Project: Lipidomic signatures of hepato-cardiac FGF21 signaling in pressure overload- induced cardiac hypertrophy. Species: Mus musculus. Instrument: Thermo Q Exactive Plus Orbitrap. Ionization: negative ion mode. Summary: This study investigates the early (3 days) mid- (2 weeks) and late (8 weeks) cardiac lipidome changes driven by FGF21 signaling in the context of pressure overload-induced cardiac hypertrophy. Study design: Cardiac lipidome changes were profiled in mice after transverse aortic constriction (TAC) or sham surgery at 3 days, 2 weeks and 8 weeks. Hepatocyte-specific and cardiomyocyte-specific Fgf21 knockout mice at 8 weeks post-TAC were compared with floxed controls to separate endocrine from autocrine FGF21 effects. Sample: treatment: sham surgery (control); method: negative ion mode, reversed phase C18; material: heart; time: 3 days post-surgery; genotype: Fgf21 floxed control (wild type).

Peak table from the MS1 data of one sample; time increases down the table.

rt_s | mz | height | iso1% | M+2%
619 | 851.565 | 6.7e4 | - | -
619 | 217.009 | 6.3e4 | - | -
619 | 301.956 | 1.4e5 | - | -
619 | 840.614 | 1.4e5 | 58 | -
619 | 818.572 | 8.9e4 | 58 | -
619 | 219.832 | 6.6e4 | - | -
620 | 199.850 | 2.0e5 | - | -
620 | 287.904 | 1.3e5 | - | -
620 | 229.861 | 9.2e4 | - | -
620 | 343.854 | 8.0e4 | - | -
620 | 216.846 | 7.4e4 | - | -
621 | 868.609 | 1.4e5 | 54 | -
621 | 401.881 | 6.6e4 | - | -
622 | 341.858 | 2.1e5 | - | -
622 | 180.972 | 8.1e4 | - | -
622 | 207.004 | 6.3e4 | - | -
622 | 359.846 | 1.1e5 | - | -
622 | 187.106 | 7.6e4 | - | -
622 | 340.860 | 6.7e4 | - | -
622 | 770.572 | 6.6e4 | - | -
622 | 264.991 | 6.5e4 | - | -
623 | 259.901 | 1.5e5 | - | -
623 | 726.546 | 1.3e5 | 54 | -
623 | 314.861 | 9.6e4 | - | -
623 | 245.004 | 9.0e4 | - | -
624 | 206.972 | 9.8e4 | - | -
624 | 185.002 | 6.5e4 | - | -
624 | 198.864 | 2.2e5 | - | -
624 | 202.856 | 1.1e5 | - | -
624 | 834.603 | 1.0e5 | - | -
624 | 173.925 | 9.3e4 | - | -
624 | 178.977 | 7.2e4 | - | -
625 | 712.530 | 1.9e5 | - | -
625 | 218.988 | 1.5e5 | - | -
625 | 695.505 | 1.4e5 | 40 | -
625 | 162.998 | 8.9e4 | - | -
625 | 483.045 | 8.0e4 | - | -
626 | 417.017 | 8.2e4 | - | -
626 | 245.004 | 9.2e4 | - | -
626 | 303.008 | 6.9e4 | - | -
627 | 713.533 | 9.4e4 | - | -
627 | 187.977 | 7.8e4 | - | -
627 | 1029.539 | 6.3e4 | 66 | -
628 | 332.998 | 6.8e4 | - | -
628 | 379.021 | 6.6e4 | - | -
628 | 619.022 | 6.4e4 | - | -
629 | 890.471 | 1.2e5 | - | -
629 | 212.997 | 8.9e4 | - | -
629 | 913.446 | 7.1e4 | - | -
629 | 240.990 | 6.6e4 | - | -
629 | 159.978 | 1.4e5 | - | -
629 | 810.528 | 8.5e4 | - | -
630 | 230.988 | 8.2e4 | - | -
630 | 1486.085 | 6.4e4 | 108 | -
631 | 171.019 | 7.9e4 | - | -
631 | 413.006 | 7.6e4 | - | -
632 | 595.023 | 6.8e4 | - | -
632 | 406.996 | 6.3e4 | - | -
633 | 503.016 | 7.5e4 | - | -
633 | 541.031 | 7.2e4 | - | -
633 | 840.471 | 7.4e4 | - | -
633 | 235.003 | 6.3e4 | - | -
634 | 637.033 | 8.0e4 | - | -
634 | 605.026 | 7.6e4 | - | -
634 | 559.041 | 7.6e4 | - | -
634 | 621.038 | 7.6e4 | - | -
634 | 187.941 | 6.5e4 | - | -
634 | 591.048 | 6.3e4 | - | -
635 | 467.034 | 6.9e4 | - | -
635 | 491.034 | 6.8e4 | - | -
635 | 850.469 | 1.7e5 | - | -
635 | 859.618 | 9.3e4 | - | -
635 | 577.032 | 8.2e4 | - | -
635 | 267.010 | 7.6e4 | - | -
636 | 838.597 | 2.6e5 | - | -
636 | 766.590 | 1.2e5 | - | -
636 | 331.023 | 7.6e4 | - | -
636 | 152.995 | 6.9e4 | - | -
636 | 334.998 | 6.7e4 | - | -
637 | 769.560 | 2.2e5 | 35 | -
637 | 773.840 | 8.8e4 | - | -
637 | 543.029 | 6.8e4 | - | -
637 | 922.438 | 8.0e4 | - | -
637 | 671.035 | 7.8e4 | - | -
637 | 555.029 | 7.5e4 | - | -
637 | 625.032 | 7.2e4 | - | -
638 | 752.552 | 1.9e5 | 31 | -
638 | 613.517 | 1.6e5 | 29 | -
638 | 635.018 | 7.1e4 | - | -
638 | 601.051 | 6.4e4 | - | -
638 | 665.044 | 6.2e4 | - | -
639 | 842.533 | 2.5e5 | - | -
639 | 917.436 | 1.2e5 | 90 | 104
639 | 914.437 | 1.1e5 | - | -
639 | 509.044 | 7.4e4 | - | -
639 | 581.044 | 6.7e4 | - | -
639 | 839.600 | 1.6e5 | - | -
639 | 893.444 | 1.3e5 | 62 | -
639 | 775.257 | 8.9e4 | - | -
640 | 218.988 | 1.2e5 | - | -
640 | 1326.072 | 7.5e4 | 107 | -
640 | 563.033 | 7.4e4 | - | -
640 | 477.038 | 7.1e4 | - | -
640 | 737.028 | 6.8e4 | - | -
640 | 757.050 | 6.6e4 | - | -
640 | 920.435 | 1.5e5 | 57 | -
640 | 878.478 | 1.4e5 | - | -
640 | 395.035 | 7.0e4 | - | -
640 | 523.023 | 6.5e4 | - | -
641 | 843.536 | 1.4e5 | - | -
641 | 495.029 | 1.0e5 | - | -
641 | 593.044 | 7.8e4 | - | -
641 | 659.036 | 7.7e4 | - | -
641 | 627.029 | 7.3e4 | - | -
641 | 363.029 | 6.6e4 | - | -
642 | 157.900 | 8.3e4 | - | -
642 | 461.025 | 7.2e4 | - | -
642 | 491.017 | 6.9e4 | - | -
642 | 385.012 | 6.3e4 | - | -
643 | 780.554 | 2.7e5 | 46 | -
643 | 212.997 | 7.9e4 | - | -
643 | 683.035 | 6.7e4 | - | -
643 | 591.028 | 6.4e4 | - | -
643 | 639.029 | 6.2e4 | - | -
643 | 900.487 | 2.7e5 | 54 | 29
643 | 582.530 | 1.7e5 | - | -
643 | 905.484 | 1.6e5 | - | -
643 | 647.053 | 7.0e4 | - | -
644 | 317.006 | 7.3e4 | - | -
644 | 230.988 | 7.0e4 | - | -
645 | 584.526 | 8.8e4 | 49 | -
645 | 435.028 | 7.6e4 | - | -
645 | 629.556 | 6.8e4 | - | -
646 | 904.482 | 2.0e5 | - | -
646 | 212.997 | 8.7e4 | - | -
646 | 256.985 | 6.7e4 | - | -
646 | 913.445 | 1.3e5 | 50 | 47
646 | 633.558 | 7.3e4 | - | -
646 | 491.034 | 6.3e4 | - | -
647 | 628.553 | 1.6e5 | - | -
647 | 1072.404 | 8.5e4 | 65 | -
647 | 597.019 | 7.6e4 | - | -
647 | 949.490 | 7.5e4 | - | -
647 | 245.004 | 7.0e4 | - | -
647 | 1071.405 | 6.6e4 | - | -
647 | 193.086 | 6.6e4 | - | -
648 | 953.485 | 2.1e5 | - | -
648 | 230.988 | 1.1e5 | - | -
648 | 952.487 | 7.9e4 | - | -
649 | 1246.710 | 1.4e5 | 61 | -
649 | 375.009 | 6.5e4 | - | -
650 | 954.487 | 1.5e5 | - | -
650 | 1131.730 | 1.1e5 | 84 | -
651 | 1245.707 | 2.0e5 | - | -
651 | 473.283 | 1.1e5 | - | -
651 | 212.997 | 9.9e4 | - | -
651 | 397.031 | 9.0e4 | - | -
653 | 298.996 | 7.3e4 | - | -
653 | 301.956 | 1.4e5 | - | -
653 | 399.027 | 6.6e4 | - | -
654 | 792.604 | 1.2e5 | - | -
654 | 230.988 | 8.3e4 | - | -
654 | 1236.805 | 7.8e4 | - | -
656 | 1235.801 | 1.2e5 | - | -
658 | 183.916 | 6.3e4 | - | -
658 | 878.593 | 2.4e5 | - | -
658 | 212.997 | 9.2e4 | - | -
658 | 216.846 | 9.0e4 | - | -
659 | 245.004 | 7.2e4 | - | -
659 | 349.014 | 7.0e4 | - | -
661 | 287.904 | 1.8e5 | 25 | -
661 | 260.899 | 8.4e4 | - | -
661 | 855.596 | 8.1e4 | - | -
661 | 674.514 | 2.4e5 | 45 | -
661 | 401.881 | 2.3e5 | 34 | -
661 | 229.861 | 1.2e5 | - | -
661 | 230.988 | 6.6e4 | - | -
662 | 256.906 | 1.6e5 | - | -
662 | 217.878 | 7.1e4 | - | -
663 | 334.824 | 7.6e4 | - | -
663 | 332.827 | 2.0e5 | - | -
663 | 349.817 | 1.0e5 | - | -
663 | 358.848 | 7.2e4 | - | -
664 | 894.625 | 1.7e5 | 62 | -
664 | 781.559 | 1.6e5 | 28 | -
664 | 879.597 | 1.3e5 | - | -
664 | 804.578 | 1.1e5 | - | -
664 | 227.907 | 6.4e4 | - | -
664 | 359.846 | 1.6e5 | - | -
664 | 456.833 | 6.6e4 | - | -
664 | 234.983 | 6.2e4 | - | -
665 | 244.897 | 7.2e4 | - | -
666 | 202.856 | 2.5e5 | - | -
666 | 202.862 | 6.4e4 | - | -
667 | 324.795 | 6.4e4 | - | -
667 | 219.832 | 1.3e5 | - | -
667 | 322.798 | 9.4e4 | - | -
667 | 924.494 | 7.2e4 | - | -
668 | 230.988 | 7.8e4 | - | -
669 | 212.997 | 7.7e4 | - | -
